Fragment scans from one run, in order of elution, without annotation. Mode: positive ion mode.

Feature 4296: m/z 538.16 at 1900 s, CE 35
```text
269.12 (100)
270.03 (2)
```

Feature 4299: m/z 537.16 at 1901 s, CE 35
```text
269.12 (100)
518.53 (1)
```

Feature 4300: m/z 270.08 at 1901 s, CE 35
```text
107.15 (14)
118.14 (5)
133.24 (1)
136.10 (7)
137.16 (3)
163.26 (3)
213.15 (42)
214.26 (6)
226.16 (2)
237.20 (49)
238.18 (9)
239.32 (3)
241.20 (6)
251.14 (2)
253.24 (17)
254.14 (100)
255.17 (19)
256.23 (3)
```

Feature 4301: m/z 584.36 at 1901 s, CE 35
```text
269.10 (2)
280.38 (3)
298.29 (3)
316.35 (100)
```

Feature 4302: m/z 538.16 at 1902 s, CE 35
```text
269.16 (100)
270.24 (3)
```

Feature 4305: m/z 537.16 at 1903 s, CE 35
```text
269.17 (100)
```

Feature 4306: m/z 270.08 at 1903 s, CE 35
```text
107.15 (11)
118.14 (5)
136.13 (5)
137.15 (4)
163.13 (3)
198.18 (1)
199.17 (2)
213.15 (34)
214.21 (5)
226.21 (2)
237.20 (34)
238.26 (7)
239.22 (2)
241.25 (5)
253.21 (14)
254.14 (100)
255.17 (15)
256.19 (3)
```

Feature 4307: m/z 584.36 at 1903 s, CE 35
```text
280.43 (3)
298.44 (1)
316.36 (100)
```

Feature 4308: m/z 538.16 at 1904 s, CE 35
```text
269.12 (100)
270.19 (7)
```

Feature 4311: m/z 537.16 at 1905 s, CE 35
```text
269.17 (100)
517.53 (1)
```

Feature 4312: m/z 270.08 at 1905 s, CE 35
```text
107.07 (11)
118.17 (4)
123.23 (1)
136.09 (4)
137.16 (6)
163.15 (3)
199.19 (1)
213.13 (34)
214.29 (4)
226.01 (1)
237.13 (34)
238.28 (5)
239.29 (3)
241.20 (6)
253.06 (10)
254.13 (100)
255.17 (12)
256.17 (2)
```

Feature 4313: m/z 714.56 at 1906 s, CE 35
```text
516.52 (2)
534.38 (18)
552.11 (3)
696.34 (100)
697.29 (2)
```

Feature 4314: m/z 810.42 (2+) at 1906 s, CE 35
```text
666.13 (30)
667.10 (7)
680.15 (99)
681.14 (19)
722.69 (30)
727.73 (9)
736.39 (89)
737.12 (100)
788.16 (18)
788.89 (10)
793.15 (10)
794.06 (8)
1065.56 (14)
1066.59 (9)
1164.70 (32)
1165.64 (19)
1221.64 (11)
1222.70 (13)
```

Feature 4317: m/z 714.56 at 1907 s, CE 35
```text
516.59 (2)
534.52 (18)
552.07 (3)
696.38 (100)
697.46 (1)
```

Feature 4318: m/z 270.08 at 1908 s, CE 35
```text
107.17 (10)
118.11 (4)
136.07 (7)
137.14 (4)
163.11 (3)
199.18 (1)
200.16 (1)
213.19 (38)
214.20 (5)
226.27 (1)
237.17 (36)
238.08 (3)
239.22 (3)
241.29 (7)
253.43 (17)
254.15 (100)
255.19 (19)
256.23 (3)
```

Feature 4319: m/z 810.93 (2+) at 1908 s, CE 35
```text
665.89 (14)
666.66 (10)
680.13 (63)
681.09 (11)
722.69 (17)
728.10 (5)
736.64 (100)
737.59 (19)
788.15 (15)
793.42 (6)
994.48 (5)
1065.52 (8)
1066.55 (5)
1164.59 (19)
1165.60 (11)
1166.63 (4)
1221.67 (8)
1222.68 (6)
```

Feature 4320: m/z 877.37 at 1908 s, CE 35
```text
609.34 (100)
```

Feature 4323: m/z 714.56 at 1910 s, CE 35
```text
516.50 (2)
534.42 (17)
552.28 (2)
696.39 (100)
```

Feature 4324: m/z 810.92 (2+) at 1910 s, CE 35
```text
666.12 (16)
680.17 (62)
681.17 (17)
722.42 (10)
723.16 (10)
727.86 (5)
736.60 (100)
737.55 (21)
788.27 (22)
793.34 (10)
994.54 (6)
1065.57 (10)
1066.58 (6)
1164.61 (20)
1165.58 (12)
1166.69 (5)
1221.65 (10)
1222.64 (6)
```

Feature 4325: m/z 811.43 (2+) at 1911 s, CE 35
```text
665.92 (10)
666.56 (13)
680.09 (75)
681.20 (21)
722.72 (18)
727.77 (8)
736.41 (100)
737.13 (83)
738.11 (6)
788.27 (31)
789.26 (6)
793.15 (13)
794.13 (8)
1065.61 (12)
1164.63 (28)
1165.65 (16)
1221.77 (16)
1222.85 (6)
```

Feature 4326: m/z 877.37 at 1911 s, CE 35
```text
397.38 (1)
516.48 (2)
571.23 (1)
607.66 (1)
609.43 (100)
692.48 (2)
802.42 (2)
824.54 (1)
850.63 (1)
```

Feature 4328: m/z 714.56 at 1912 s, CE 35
```text
516.59 (2)
534.43 (16)
552.31 (2)
696.42 (100)
697.42 (2)
```

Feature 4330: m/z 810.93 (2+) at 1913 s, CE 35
```text
665.81 (7)
666.59 (11)
680.12 (60)
681.05 (20)
722.73 (13)
727.81 (8)
736.65 (100)
737.57 (18)
788.19 (16)
793.69 (7)
994.64 (5)
1065.57 (8)
1066.66 (5)
1164.64 (18)
1165.68 (13)
1166.72 (5)
1221.66 (8)
1222.64 (5)
```

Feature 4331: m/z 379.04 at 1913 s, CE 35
```text
308.15 (2)
309.95 (100)
311.01 (13)
312.08 (24)
```

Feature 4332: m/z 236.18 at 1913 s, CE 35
```text
86.09 (100)
87.08 (5)
192.13 (2)
```

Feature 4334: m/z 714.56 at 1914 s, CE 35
```text
516.60 (3)
534.40 (16)
552.19 (2)
696.36 (100)
697.28 (1)
```

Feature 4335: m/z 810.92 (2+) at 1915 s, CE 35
```text
666.14 (26)
680.13 (77)
681.08 (17)
722.57 (22)
723.37 (7)
736.35 (100)
737.09 (90)
738.22 (8)
788.05 (21)
793.32 (13)
994.52 (6)
1065.47 (12)
1066.57 (8)
1164.65 (29)
1165.61 (20)
1166.63 (7)
1221.68 (12)
1222.68 (8)
```

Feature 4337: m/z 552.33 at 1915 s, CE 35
```text
184.17 (40)
210.21 (4)
324.33 (29)
325.41 (8)
389.70 (3)
417.33 (3)
434.28 (51)
438.33 (4)
495.11 (4)
498.57 (4)
499.84 (2)
506.53 (3)
516.38 (30)
517.48 (3)
518.41 (56)
533.49 (6)
534.38 (100)
535.36 (5)
```

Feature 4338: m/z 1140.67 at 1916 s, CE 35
```text
810.69 (2)
914.63 (2)
1010.74 (3)
1011.79 (4)
1053.68 (3)
1055.83 (1)
1078.64 (1)
1081.69 (100)
1082.70 (46)
1083.73 (24)
1084.74 (3)
1111.64 (2)
1112.77 (2)
1121.71 (39)
1122.73 (19)
1123.67 (8)
1124.78 (1)
```

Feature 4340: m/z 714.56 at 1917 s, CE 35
```text
516.57 (3)
534.41 (18)
552.25 (2)
696.41 (100)
697.34 (2)
```

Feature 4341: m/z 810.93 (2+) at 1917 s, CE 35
```text
665.88 (13)
666.59 (15)
680.15 (96)
681.12 (16)
722.61 (21)
727.82 (7)
736.38 (84)
737.07 (100)
738.09 (8)
788.23 (21)
793.08 (9)
1065.49 (17)
1066.57 (13)
1164.63 (28)
1165.60 (17)
1166.64 (8)
1221.65 (13)
1222.68 (9)
```

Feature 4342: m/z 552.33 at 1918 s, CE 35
```text
184.18 (36)
211.15 (2)
228.21 (2)
324.27 (28)
325.34 (5)
434.24 (53)
452.41 (2)
494.88 (9)
498.30 (3)
500.18 (3)
516.34 (33)
518.28 (53)
519.51 (3)
529.88 (2)
534.31 (100)
535.40 (5)
536.36 (2)
542.22 (3)
```

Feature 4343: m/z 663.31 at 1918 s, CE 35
```text
273.35 (1)
281.19 (2)
291.25 (15)
309.04 (2)
315.33 (2)
365.24 (1)
417.32 (7)
435.27 (23)
436.41 (1)
453.26 (100)
471.02 (47)
575.35 (2)
613.30 (1)
627.14 (10)
643.48 (2)
644.87 (6)
645.59 (1)
```

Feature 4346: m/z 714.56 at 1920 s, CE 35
```text
516.63 (2)
534.49 (18)
552.17 (2)
696.37 (100)
697.40 (1)
```

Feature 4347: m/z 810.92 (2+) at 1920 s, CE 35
```text
666.21 (33)
680.09 (85)
681.04 (17)
722.65 (19)
723.57 (9)
728.01 (6)
736.41 (81)
737.10 (100)
738.08 (9)
788.12 (24)
788.98 (8)
793.29 (13)
1065.50 (15)
1066.60 (9)
1164.64 (30)
1165.56 (25)
1221.64 (12)
1222.63 (11)
```

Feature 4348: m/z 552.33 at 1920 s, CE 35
```text
184.21 (39)
210.29 (5)
211.12 (4)
324.28 (32)
325.40 (8)
389.82 (3)
434.28 (49)
438.49 (5)
485.76 (3)
495.01 (7)
498.34 (5)
500.04 (3)
516.34 (28)
518.37 (52)
519.29 (4)
533.66 (8)
534.36 (100)
535.46 (11)
```

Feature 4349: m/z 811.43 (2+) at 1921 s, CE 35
```text
665.92 (8)
666.61 (10)
680.11 (52)
681.10 (11)
722.48 (8)
723.14 (7)
727.83 (5)
736.69 (100)
737.67 (16)
788.15 (14)
792.95 (5)
793.60 (4)
1065.62 (8)
1066.57 (5)
1164.65 (18)
1165.66 (9)
1221.65 (8)
1222.65 (7)
```

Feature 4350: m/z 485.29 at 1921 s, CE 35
```text
157.12 (1)
159.24 (1)
175.23 (2)
210.23 (2)
241.23 (2)
281.08 (1)
313.36 (100)
339.12 (2)
372.23 (2)
423.67 (1)
430.50 (3)
434.97 (2)
449.34 (49)
454.03 (1)
457.32 (1)
465.18 (3)
466.62 (10)
467.26 (46)
```

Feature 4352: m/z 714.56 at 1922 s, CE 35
```text
516.50 (2)
534.39 (14)
552.09 (2)
696.38 (100)
```

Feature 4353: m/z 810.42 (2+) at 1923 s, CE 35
```text
666.09 (29)
679.84 (60)
680.47 (46)
681.15 (16)
722.68 (24)
727.63 (7)
736.38 (86)
737.19 (100)
788.11 (27)
789.11 (10)
793.29 (9)
994.57 (8)
1065.58 (15)
1066.58 (9)
1164.58 (29)
1165.65 (20)
1221.67 (12)
1222.62 (11)
```

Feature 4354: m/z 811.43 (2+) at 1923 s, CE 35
```text
666.15 (14)
667.14 (4)
680.14 (57)
681.06 (9)
722.76 (26)
736.66 (100)
737.68 (24)
788.14 (19)
789.11 (4)
793.33 (9)
794.38 (4)
1065.54 (7)
1066.53 (4)
1164.68 (20)
1165.63 (16)
1166.56 (4)
1221.68 (8)
1222.65 (4)
```

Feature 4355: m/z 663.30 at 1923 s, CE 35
```text
235.42 (1)
237.41 (2)
273.31 (3)
281.25 (2)
291.35 (12)
391.32 (2)
417.40 (9)
427.22 (2)
435.30 (20)
453.22 (100)
471.19 (53)
553.47 (1)
627.19 (4)
645.05 (7)
645.97 (2)
```

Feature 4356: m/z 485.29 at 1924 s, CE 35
```text
253.47 (2)
313.42 (100)
326.52 (2)
339.35 (2)
372.41 (3)
373.46 (1)
395.96 (1)
411.23 (3)
414.32 (1)
419.05 (1)
421.09 (1)
441.42 (2)
449.31 (30)
453.03 (2)
465.74 (1)
466.56 (14)
467.20 (47)
```

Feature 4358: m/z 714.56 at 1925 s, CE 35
```text
516.64 (3)
534.43 (18)
552.15 (2)
696.40 (100)
697.45 (2)
```

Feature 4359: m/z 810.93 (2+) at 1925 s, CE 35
```text
666.21 (27)
680.10 (95)
681.05 (17)
722.65 (25)
728.29 (10)
736.41 (100)
737.15 (94)
737.97 (10)
788.00 (22)
789.03 (8)
793.14 (12)
793.98 (10)
994.55 (8)
1065.54 (13)
1164.61 (31)
1165.65 (20)
1221.70 (18)
1222.67 (9)
```

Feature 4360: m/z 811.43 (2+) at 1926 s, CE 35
```text
666.08 (18)
667.08 (5)
680.11 (56)
680.94 (7)
722.61 (14)
723.71 (7)
727.70 (8)
736.67 (100)
737.58 (19)
788.09 (22)
788.98 (5)
792.90 (5)
793.84 (6)
1065.59 (9)
1164.63 (18)
1165.54 (11)
1166.60 (5)
1221.67 (7)
```

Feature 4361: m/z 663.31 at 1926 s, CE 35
```text
223.17 (1)
273.36 (2)
274.16 (1)
281.32 (2)
291.34 (5)
311.28 (1)
417.44 (8)
435.29 (20)
453.27 (100)
470.60 (7)
471.22 (43)
553.61 (3)
626.56 (1)
627.36 (3)
645.28 (10)
```

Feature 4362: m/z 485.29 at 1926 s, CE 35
```text
269.18 (1)
313.43 (100)
325.12 (1)
354.41 (1)
371.36 (1)
372.38 (3)
437.27 (1)
441.26 (1)
449.33 (24)
466.69 (19)
467.32 (19)
471.56 (1)
```

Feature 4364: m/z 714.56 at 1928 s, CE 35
```text
262.43 (1)
516.51 (3)
534.50 (16)
552.37 (1)
696.41 (100)
697.29 (1)
```

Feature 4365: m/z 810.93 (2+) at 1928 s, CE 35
```text
666.18 (22)
679.87 (39)
680.59 (39)
681.70 (5)
722.64 (15)
723.65 (6)
736.66 (100)
737.65 (21)
788.04 (14)
788.82 (7)
792.87 (5)
793.79 (10)
994.43 (5)
1065.53 (9)
1164.63 (21)
1165.63 (13)
1221.62 (8)
1222.72 (6)
```

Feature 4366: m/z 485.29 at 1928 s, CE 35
```text
163.22 (1)
227.18 (1)
283.49 (1)
308.41 (1)
313.29 (100)
314.05 (1)
321.13 (1)
325.09 (2)
333.13 (1)
345.45 (1)
399.44 (2)
404.18 (2)
437.37 (3)
449.30 (29)
467.06 (64)
475.88 (1)
```

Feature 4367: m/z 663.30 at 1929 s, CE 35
```text
229.13 (1)
273.40 (2)
281.17 (3)
291.19 (10)
293.33 (1)
309.39 (2)
391.42 (1)
408.33 (1)
417.35 (5)
426.96 (1)
435.34 (18)
453.18 (100)
471.15 (38)
553.87 (2)
609.59 (2)
627.30 (5)
645.14 (14)
646.24 (2)
```

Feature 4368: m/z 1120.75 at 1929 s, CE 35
```text
647.27 (5)
648.67 (4)
665.32 (35)
666.44 (42)
667.47 (6)
672.75 (4)
891.71 (6)
892.48 (7)
893.44 (20)
894.58 (5)
1044.01 (21)
1044.72 (36)
1084.69 (26)
1088.29 (9)
1094.79 (6)
1101.39 (40)
1102.50 (100)
1103.46 (6)
```

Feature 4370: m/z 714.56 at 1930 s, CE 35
```text
516.61 (2)
534.44 (14)
552.22 (2)
696.40 (100)
```

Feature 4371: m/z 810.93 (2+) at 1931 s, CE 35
```text
665.87 (12)
666.58 (16)
680.14 (68)
681.06 (9)
722.67 (24)
727.84 (7)
736.04 (10)
736.69 (100)
737.43 (29)
788.10 (14)
789.14 (6)
793.26 (10)
1065.57 (9)
1066.59 (6)
1164.68 (19)
1165.70 (18)
1221.65 (9)
1222.62 (7)
```

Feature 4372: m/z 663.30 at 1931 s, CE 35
```text
221.12 (2)
227.36 (1)
273.68 (2)
281.27 (5)
291.36 (10)
389.35 (2)
391.20 (2)
407.20 (2)
417.27 (8)
427.19 (2)
435.26 (15)
453.23 (100)
471.06 (54)
627.17 (5)
644.77 (3)
645.54 (5)
646.27 (1)
```

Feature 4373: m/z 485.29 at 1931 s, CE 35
```text
141.14 (1)
243.17 (1)
281.25 (1)
311.33 (2)
313.36 (100)
324.09 (1)
326.60 (2)
402.81 (2)
409.52 (2)
423.96 (1)
449.40 (31)
465.37 (3)
466.38 (7)
467.13 (45)
474.82 (2)
```

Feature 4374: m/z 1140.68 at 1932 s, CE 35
```text
927.48 (1)
1010.68 (5)
1011.66 (2)
1012.78 (1)
1053.48 (3)
1054.60 (5)
1055.57 (2)
1064.80 (2)
1081.66 (100)
1082.71 (49)
1083.71 (24)
1084.79 (6)
1111.54 (1)
1112.66 (2)
1113.92 (1)
1121.69 (32)
1122.60 (21)
1123.65 (9)
```

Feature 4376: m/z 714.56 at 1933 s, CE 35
```text
516.58 (2)
534.41 (18)
552.17 (2)
696.39 (100)
```

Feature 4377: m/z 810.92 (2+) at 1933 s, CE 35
```text
666.16 (22)
680.12 (100)
681.12 (16)
722.73 (16)
727.88 (10)
736.38 (84)
737.09 (84)
738.09 (8)
788.16 (26)
788.90 (7)
793.47 (12)
994.50 (8)
1065.61 (10)
1066.65 (9)
1164.61 (25)
1165.68 (18)
1221.64 (14)
1222.56 (12)
```

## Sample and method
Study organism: Solanum melongena
MS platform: LTQ-FT (Thermo Fisher Scientific)
This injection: organism: Solanum melongena; cultivar: Senryounigou; tissue: fruit
Dataset: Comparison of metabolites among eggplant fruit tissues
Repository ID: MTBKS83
